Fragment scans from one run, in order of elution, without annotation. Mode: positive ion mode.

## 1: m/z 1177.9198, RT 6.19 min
357.282 (1.000), 358.285 (0.252), 375.292 (0.189), 785.594 (0.132), 786.597 (0.070), 376.296 (0.049), 339.271 (0.048), 359.288 (0.032), 767.583 (0.026)

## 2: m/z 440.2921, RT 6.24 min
299.260 (1.000), 149.101 (0.179), 300.265 (0.179), 437.348 (0.173), 268.266 (0.168), 438.352 (0.112), 189.130 (0.097), 175.120 (0.085), 158.096 (0.078), 421.345 (0.070), 185.135 (0.068), 191.111 (0.065), 121.106 (0.059), 187.152 (0.058), 147.121 (0.054), 165.096 (0.046), 95.091 (0.046), 81.076 (0.041), 107.089 (0.040), 109.105 (0.040), 135.122 (0.039), 123.121 (0.037), 378.306 (0.037), 155.013 (0.036), 269.267 (0.036), 173.136 (0.036), 161.137 (0.034), 203.147 (0.034), 119.089 (0.034), 116.075 (0.032), 149.137 (0.032), 105.075 (0.031), 159.122 (0.031), 199.154 (0.028), 335.275 (0.028), 213.167 (0.027)

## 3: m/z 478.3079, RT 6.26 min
306.282 (1.000), 307.285 (0.232), 149.100 (0.229), 189.131 (0.134), 175.115 (0.056), 203.147 (0.033), 339.270 (0.032), 184.077 (0.030), 135.120 (0.030), 150.104 (0.028), 308.288 (0.024), 95.090 (0.020), 109.106 (0.020)

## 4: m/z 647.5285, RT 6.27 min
279.235 (1.000), 297.246 (0.292), 261.224 (0.208), 280.239 (0.207), 243.214 (0.062), 298.247 (0.062), 95.091 (0.059), 135.121 (0.045), 123.120 (0.043), 137.136 (0.042), 109.105 (0.041), 315.252 (0.040), 147.122 (0.039), 161.136 (0.035), 149.136 (0.034), 262.226 (0.032), 279.186 (0.032), 165.131 (0.029), 526.138 (0.026), 223.171 (0.025), 179.147 (0.025), 121.106 (0.023), 209.158 (0.022)

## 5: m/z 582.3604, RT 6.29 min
146.064 (1.000), 192.069 (0.878), 355.265 (0.667), 174.059 (0.649), 356.270 (0.187), 193.072 (0.114), 147.067 (0.112), 175.062 (0.071), 245.156 (0.050), 337.254 (0.029), 247.173 (0.024), 128.053 (0.024), 159.121 (0.023), 357.271 (0.021), 213.167 (0.021)

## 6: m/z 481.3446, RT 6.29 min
306.282 (1.000), 307.285 (0.405), 184.077 (0.385), 149.100 (0.144), 189.129 (0.084), 397.279 (0.076), 191.111 (0.053), 150.104 (0.041), 398.280 (0.035), 479.305 (0.034), 151.081 (0.033), 464.287 (0.027), 203.145 (0.026), 185.082 (0.024), 121.106 (0.024), 308.287 (0.024), 409.308 (0.023), 189.171 (0.023), 86.104 (0.022), 341.210 (0.022), 463.322 (0.021), 175.113 (0.020), 479.275 (0.020)

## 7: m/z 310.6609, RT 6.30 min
266.037 (1.000), 123.049 (0.939), 248.026 (0.472), 240.058 (0.235), 238.040 (0.229), 222.046 (0.221), 220.031 (0.152), 230.017 (0.146), 202.019 (0.140), 284.043 (0.119), 159.121 (0.114), 105.073 (0.114), 163.080 (0.108), 204.036 (0.107), 149.065 (0.102), 254.205 (0.100), 277.186 (0.096), 293.213 (0.090), 124.052 (0.085), 107.091 (0.082), 267.040 (0.077), 186.024 (0.076), 119.090 (0.075), 137.063 (0.074), 184.010 (0.073), 121.105 (0.066), 133.105 (0.066), 147.121 (0.066), 239.047 (0.065), 308.262 (0.064), 145.105 (0.059), 213.167 (0.058), 249.033 (0.055), 187.149 (0.053), 199.154 (0.052), 211.152 (0.051)

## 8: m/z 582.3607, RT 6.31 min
146.064 (1.000), 192.069 (0.886), 355.265 (0.743), 174.058 (0.646), 356.268 (0.196), 193.072 (0.104), 147.067 (0.099), 175.062 (0.081), 245.156 (0.052), 337.255 (0.036), 357.272 (0.032), 213.166 (0.025), 247.172 (0.025), 128.054 (0.023), 199.150 (0.023), 159.121 (0.022), 147.121 (0.022)

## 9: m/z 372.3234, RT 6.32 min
85.034 (1.000), 313.240 (0.237), 135.120 (0.182), 357.279 (0.156), 144.104 (0.147), 161.137 (0.118), 147.120 (0.108), 211.209 (0.108), 121.106 (0.105), 163.154 (0.095), 355.270 (0.084), 149.136 (0.084), 107.091 (0.073), 119.091 (0.071), 159.122 (0.070), 109.104 (0.070), 337.256 (0.063), 356.267 (0.063), 189.168 (0.063), 213.165 (0.063), 86.039 (0.057), 149.101 (0.056), 175.118 (0.053), 229.222 (0.051), 167.110 (0.049), 175.148 (0.048), 177.132 (0.048), 215.183 (0.048), 105.074 (0.047), 81.076 (0.045), 247.173 (0.045), 185.136 (0.042), 187.153 (0.042), 145.109 (0.042), 211.150 (0.036), 95.090 (0.036)

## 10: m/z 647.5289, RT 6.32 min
279.234 (1.000), 297.245 (0.305), 280.238 (0.221), 261.224 (0.200), 137.136 (0.057), 243.214 (0.055), 109.105 (0.055), 315.256 (0.054), 298.250 (0.050), 123.121 (0.049), 179.147 (0.045), 95.090 (0.044), 135.121 (0.043), 262.229 (0.041), 161.138 (0.032), 121.106 (0.031), 81.074 (0.031), 209.155 (0.030), 149.137 (0.029), 107.091 (0.027), 147.121 (0.024), 151.151 (0.024), 173.120 (0.023), 145.105 (0.021), 195.139 (0.021), 155.111 (0.020)

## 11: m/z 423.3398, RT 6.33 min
149.100 (1.000), 123.048 (0.387), 137.064 (0.228), 189.130 (0.216), 389.309 (0.143), 150.105 (0.099), 163.077 (0.089), 149.063 (0.082), 109.104 (0.073), 201.132 (0.070), 95.089 (0.068), 149.135 (0.063), 159.121 (0.062), 107.089 (0.058), 151.081 (0.055), 105.075 (0.054), 123.121 (0.049), 221.153 (0.047), 161.137 (0.047), 163.153 (0.047), 191.110 (0.046), 203.146 (0.045), 145.103 (0.044), 173.142 (0.043), 135.118 (0.042), 175.115 (0.041), 147.118 (0.040), 159.092 (0.036), 119.090 (0.035), 165.094 (0.035), 285.119 (0.035), 333.284 (0.034)

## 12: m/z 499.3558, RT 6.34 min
497.321 (1.000), 333.240 (0.175), 497.800 (0.119), 149.102 (0.087), 461.292 (0.087), 126.024 (0.054), 462.267 (0.052), 479.312 (0.052), 104.111 (0.047), 175.115 (0.045), 496.328 (0.041), 175.151 (0.029), 184.074 (0.029), 124.042 (0.028), 147.120 (0.028), 189.128 (0.027), 145.105 (0.027), 190.131 (0.026), 195.007 (0.026), 171.117 (0.024), 187.048 (0.024), 481.324 (0.023)

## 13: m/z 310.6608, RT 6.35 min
266.036 (1.000), 123.048 (0.493), 238.042 (0.401), 248.026 (0.370), 230.014 (0.210), 220.030 (0.210), 186.026 (0.177), 284.045 (0.167), 105.075 (0.157), 222.050 (0.148), 240.058 (0.147), 145.106 (0.140), 202.019 (0.140), 204.036 (0.102), 93.073 (0.091), 121.104 (0.090), 119.090 (0.088), 133.105 (0.080), 239.045 (0.080), 184.011 (0.077), 147.119 (0.074), 137.063 (0.071), 91.059 (0.069), 163.077 (0.065), 157.104 (0.064), 239.190 (0.063), 109.104 (0.061), 121.032 (0.056), 249.038 (0.052), 227.182 (0.051), 240.187 (0.051)

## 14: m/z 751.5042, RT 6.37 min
679.461 (1.000), 131.075 (0.332), 680.465 (0.297), 132.076 (0.102), 681.465 (0.088)

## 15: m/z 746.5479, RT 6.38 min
131.074 (1.000), 189.117 (0.171), 103.080 (0.110), 117.095 (0.103), 679.463 (0.098), 175.136 (0.090), 247.156 (0.075), 132.078 (0.069), 305.200 (0.041), 233.177 (0.035), 115.079 (0.027), 729.501 (0.027), 363.242 (0.027), 190.118 (0.023), 219.160 (0.020)

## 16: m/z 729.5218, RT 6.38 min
131.074 (1.000), 103.080 (0.150), 117.095 (0.115), 189.116 (0.085), 132.078 (0.082), 175.136 (0.052), 115.080 (0.028)

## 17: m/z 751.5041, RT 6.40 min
679.461 (1.000), 131.074 (0.457), 680.467 (0.412), 132.079 (0.132)

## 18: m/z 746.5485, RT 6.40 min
131.074 (1.000), 189.115 (0.148), 103.080 (0.121), 132.078 (0.088), 679.459 (0.085), 117.095 (0.085), 175.137 (0.070), 247.157 (0.061), 305.198 (0.037), 233.176 (0.023), 729.498 (0.021)

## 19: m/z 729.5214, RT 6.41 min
131.074 (1.000), 103.080 (0.163), 117.095 (0.109), 132.078 (0.089), 175.136 (0.052), 189.115 (0.044)

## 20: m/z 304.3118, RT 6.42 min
91.059 (1.000), 212.241 (0.971), 213.243 (0.123), 92.062 (0.059)

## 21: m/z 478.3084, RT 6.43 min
337.276 (1.000), 306.281 (0.225), 338.281 (0.225), 184.076 (0.189), 149.100 (0.108), 104.111 (0.096), 81.075 (0.065), 189.131 (0.061), 155.015 (0.057), 125.003 (0.055), 123.122 (0.053), 109.104 (0.051), 263.240 (0.051), 147.120 (0.051), 151.079 (0.048), 165.092 (0.045), 95.090 (0.044), 173.025 (0.041), 191.112 (0.040), 105.074 (0.039), 475.299 (0.038), 411.329 (0.036), 175.153 (0.035), 307.285 (0.035), 240.104 (0.035), 133.104 (0.034), 149.136 (0.033), 161.137 (0.033), 339.282 (0.033), 93.075 (0.032), 337.215 (0.032), 107.090 (0.032), 181.028 (0.031), 145.104 (0.031), 475.792 (0.030), 98.989 (0.030)

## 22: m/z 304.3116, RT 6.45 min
91.059 (1.000), 212.241 (0.882), 213.245 (0.138), 92.062 (0.068)

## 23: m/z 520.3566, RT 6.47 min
184.077 (1.000), 104.111 (0.242), 185.080 (0.067), 125.004 (0.065), 86.102 (0.046), 502.331 (0.040), 337.277 (0.031), 258.113 (0.029)

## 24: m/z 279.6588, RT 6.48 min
184.077 (1.000), 104.111 (0.375), 149.019 (0.232), 154.946 (0.198), 216.983 (0.196), 180.960 (0.194), 131.006 (0.189), 136.937 (0.188), 198.972 (0.178), 112.995 (0.175), 86.101 (0.168), 125.005 (0.152), 162.951 (0.144), 228.980 (0.144), 190.965 (0.140), 210.970 (0.134), 172.956 (0.122), 139.035 (0.081), 81.075 (0.076), 185.081 (0.073), 167.049 (0.058), 240.106 (0.058), 119.089 (0.057), 166.067 (0.054), 163.020 (0.051), 244.031 (0.050), 199.981 (0.050), 192.960 (0.048), 258.043 (0.045), 105.075 (0.045), 118.926 (0.045), 95.089 (0.043), 121.107 (0.042), 98.988 (0.039), 230.048 (0.036), 246.990 (0.036)

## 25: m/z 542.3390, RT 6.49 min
483.249 (1.000), 184.077 (0.812), 104.111 (0.529), 484.253 (0.259), 146.985 (0.175), 337.276 (0.107), 86.101 (0.083), 125.003 (0.048), 526.329 (0.044), 485.252 (0.043), 473.205 (0.042), 502.334 (0.041), 159.121 (0.040), 367.339 (0.036), 147.122 (0.035), 337.208 (0.033), 185.078 (0.033), 483.169 (0.033), 105.117 (0.029), 109.108 (0.029), 338.281 (0.028), 333.249 (0.027), 540.330 (0.026), 368.340 (0.025), 133.105 (0.024), 135.122 (0.023), 539.311 (0.022), 347.301 (0.022), 240.104 (0.022), 149.137 (0.021), 161.135 (0.021), 175.152 (0.020)

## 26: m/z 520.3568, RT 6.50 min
184.077 (1.000), 104.111 (0.242), 125.004 (0.075), 86.101 (0.065), 185.080 (0.059), 502.331 (0.038), 337.276 (0.030), 258.113 (0.025)

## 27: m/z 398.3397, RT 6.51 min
85.033 (1.000), 144.106 (0.227), 339.255 (0.190), 145.105 (0.125), 121.106 (0.112), 396.350 (0.102), 133.107 (0.078), 109.105 (0.066), 107.090 (0.058), 139.115 (0.057), 237.221 (0.056), 135.122 (0.056), 147.120 (0.056), 175.151 (0.052), 149.136 (0.050), 95.090 (0.048), 255.160 (0.047), 340.256 (0.047), 219.215 (0.046), 201.166 (0.045), 81.074 (0.044), 104.110 (0.043), 125.101 (0.043), 86.036 (0.042), 173.137 (0.041), 93.074 (0.036)

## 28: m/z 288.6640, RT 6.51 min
233.084 (1.000), 234.088 (0.194), 256.008 (0.111), 214.942 (0.070), 209.083 (0.064), 218.064 (0.048), 79.024 (0.040), 196.936 (0.038), 105.075 (0.036), 237.995 (0.034), 184.081 (0.033)

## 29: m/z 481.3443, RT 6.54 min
397.273 (1.000), 411.327 (0.870), 463.284 (0.464), 149.101 (0.384), 479.276 (0.357), 398.279 (0.336), 123.120 (0.296), 479.315 (0.273), 315.234 (0.252), 429.341 (0.252), 412.324 (0.242), 306.284 (0.239), 184.078 (0.231), 464.288 (0.227), 199.151 (0.221), 161.137 (0.212), 126.026 (0.208), 317.248 (0.208), 337.272 (0.200), 123.085 (0.195), 135.120 (0.189), 425.337 (0.187), 109.105 (0.185), 104.110 (0.172), 119.090 (0.168), 465.301 (0.164)

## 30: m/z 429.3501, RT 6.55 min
411.292 (1.000), 353.251 (0.887), 411.326 (0.783), 173.101 (0.493), 393.279 (0.424), 183.120 (0.367), 412.293 (0.305), 211.149 (0.304), 147.121 (0.290), 427.248 (0.287), 155.093 (0.276), 199.152 (0.273), 145.104 (0.269), 157.106 (0.249), 159.120 (0.248), 209.137 (0.245), 133.105 (0.241), 109.105 (0.239), 255.215 (0.232), 197.138 (0.213), 119.091 (0.208), 121.104 (0.184), 107.090 (0.182), 412.334 (0.182), 185.135 (0.178), 105.074 (0.174), 173.136 (0.170), 175.114 (0.166), 213.165 (0.166), 171.120 (0.164), 169.104 (0.162), 394.291 (0.154), 151.080 (0.149), 354.255 (0.147), 267.177 (0.145), 161.137 (0.142)

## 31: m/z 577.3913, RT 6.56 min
383.333 (1.000), 141.022 (0.478), 384.337 (0.344), 257.193 (0.288), 401.343 (0.287), 271.208 (0.166), 109.069 (0.151), 365.323 (0.137), 97.069 (0.128), 159.033 (0.119), 203.146 (0.086), 253.197 (0.084), 402.346 (0.081), 258.197 (0.057), 299.240 (0.057), 231.176 (0.047), 366.326 (0.044), 149.100 (0.044), 142.025 (0.039), 217.162 (0.039), 385.340 (0.038), 161.136 (0.037), 159.121 (0.036), 229.162 (0.036), 147.120 (0.035), 123.085 (0.034), 272.212 (0.034), 185.136 (0.033), 239.182 (0.032), 243.179 (0.032), 285.225 (0.029), 175.151 (0.028), 145.105 (0.028), 131.037 (0.027), 213.167 (0.026), 177.131 (0.026)

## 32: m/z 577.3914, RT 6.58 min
383.334 (1.000), 141.022 (0.525), 257.193 (0.351), 384.337 (0.302), 401.343 (0.280), 109.069 (0.174), 271.209 (0.172), 97.069 (0.133), 365.323 (0.122), 159.033 (0.115), 402.348 (0.093), 253.199 (0.085), 203.148 (0.082), 258.197 (0.075), 149.101 (0.058), 366.327 (0.053), 385.340 (0.050), 229.161 (0.046), 299.240 (0.045), 217.162 (0.043), 147.120 (0.043), 161.137 (0.042), 161.101 (0.041), 175.153 (0.040), 239.183 (0.039), 149.137 (0.037), 272.212 (0.036), 185.136 (0.035), 327.273 (0.034), 123.085 (0.034), 231.179 (0.034), 131.037 (0.033), 243.178 (0.033), 187.152 (0.032), 213.169 (0.031), 159.120 (0.031)

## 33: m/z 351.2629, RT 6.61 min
349.239 (1.000), 349.188 (0.184)

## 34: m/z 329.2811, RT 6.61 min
95.090 (1.000), 109.106 (0.806), 81.075 (0.640), 121.105 (0.538), 279.234 (0.479), 135.120 (0.469), 261.225 (0.445), 123.121 (0.413), 107.089 (0.366), 93.075 (0.318), 155.112 (0.315), 149.136 (0.304), 133.105 (0.301), 147.120 (0.277), 159.120 (0.269), 161.136 (0.246), 105.076 (0.188), 145.105 (0.186), 139.115 (0.182), 119.090 (0.179), 243.213 (0.166), 173.123 (0.163), 137.137 (0.155), 91.059 (0.153), 163.152 (0.133), 131.090 (0.131), 149.100 (0.127), 137.100 (0.126), 67.060 (0.122), 179.147 (0.120), 187.147 (0.120), 79.060 (0.118), 175.154 (0.106), 125.101 (0.099), 151.115 (0.096), 69.075 (0.094)

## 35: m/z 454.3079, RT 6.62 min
313.276 (1.000), 314.279 (0.172), 282.283 (0.142), 155.015 (0.113), 185.134 (0.076), 173.137 (0.057), 149.100 (0.056), 437.343 (0.055), 143.111 (0.052), 175.153 (0.051), 109.104 (0.050), 161.136 (0.049), 201.168 (0.047), 98.988 (0.045), 81.075 (0.044), 135.121 (0.044), 95.092 (0.043), 283.288 (0.043), 239.240 (0.039), 119.090 (0.039), 201.103 (0.038), 159.121 (0.033), 225.167 (0.031), 239.188 (0.029), 183.118 (0.027), 199.155 (0.027), 187.152 (0.027), 123.050 (0.027), 191.144 (0.027), 245.201 (0.027), 121.104 (0.026), 123.122 (0.025), 133.104 (0.025), 126.074 (0.025), 233.192 (0.024), 83.090 (0.024)

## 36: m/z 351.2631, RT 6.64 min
123.049 (1.000), 349.238 (0.280), 333.247 (0.236), 137.064 (0.093), 107.089 (0.082), 349.187 (0.077), 116.989 (0.075), 130.052 (0.069), 177.023 (0.063), 190.992 (0.059), 214.988 (0.059)

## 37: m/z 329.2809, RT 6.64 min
95.090 (1.000), 109.106 (0.719), 81.075 (0.584), 121.105 (0.392), 135.121 (0.346), 93.075 (0.332), 107.090 (0.325), 133.105 (0.286), 123.121 (0.285), 161.137 (0.271), 147.121 (0.257), 261.224 (0.248), 79.060 (0.220), 131.089 (0.205), 279.234 (0.185), 145.106 (0.174), 119.090 (0.172), 105.074 (0.172), 67.061 (0.165), 155.110 (0.164), 149.136 (0.151), 159.121 (0.142), 139.117 (0.132), 173.125 (0.131), 91.059 (0.125), 97.106 (0.123), 187.152 (0.101), 137.138 (0.099), 97.069 (0.097), 135.084 (0.095), 163.152 (0.086), 243.214 (0.081), 69.076 (0.081), 151.116 (0.070), 137.100 (0.067), 175.151 (0.064)

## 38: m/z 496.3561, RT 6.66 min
184.077 (1.000), 104.112 (0.221), 125.004 (0.065), 185.080 (0.063), 86.101 (0.047), 313.277 (0.047), 478.331 (0.041), 258.113 (0.031)

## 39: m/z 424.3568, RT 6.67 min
85.034 (1.000), 144.107 (0.203), 151.080 (0.104), 95.090 (0.094), 149.102 (0.085), 147.121 (0.065), 109.105 (0.062), 123.121 (0.060), 191.113 (0.055), 81.075 (0.053), 107.090 (0.052), 191.040 (0.052), 133.106 (0.050), 263.245 (0.046), 135.120 (0.044), 161.136 (0.044), 145.108 (0.039), 121.104 (0.038), 69.075 (0.036), 119.090 (0.034), 105.073 (0.032), 189.129 (0.032), 189.168 (0.031), 86.039 (0.030), 165.093 (0.027), 137.099 (0.027), 245.228 (0.026), 111.120 (0.026), 365.270 (0.026), 201.165 (0.026), 137.137 (0.023), 151.114 (0.022), 149.136 (0.021)

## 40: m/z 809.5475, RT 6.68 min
737.502 (1.000), 131.075 (0.704), 483.311 (0.440), 738.510 (0.320), 132.079 (0.254), 351.255 (0.230), 496.346 (0.230)

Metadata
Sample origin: Mus musculus
Instrument: impact
Preparation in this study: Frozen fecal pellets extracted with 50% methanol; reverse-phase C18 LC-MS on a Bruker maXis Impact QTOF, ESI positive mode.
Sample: health: healthy; treatment: uninfected control; extract: 50% methanol; method: LC-MS C18 positive ESI, maXis Impact; latitude and longitude as deposited: 32.84 N, 117.26 W; infection phase: post; time: day 24 post-infection; material: feces
Repository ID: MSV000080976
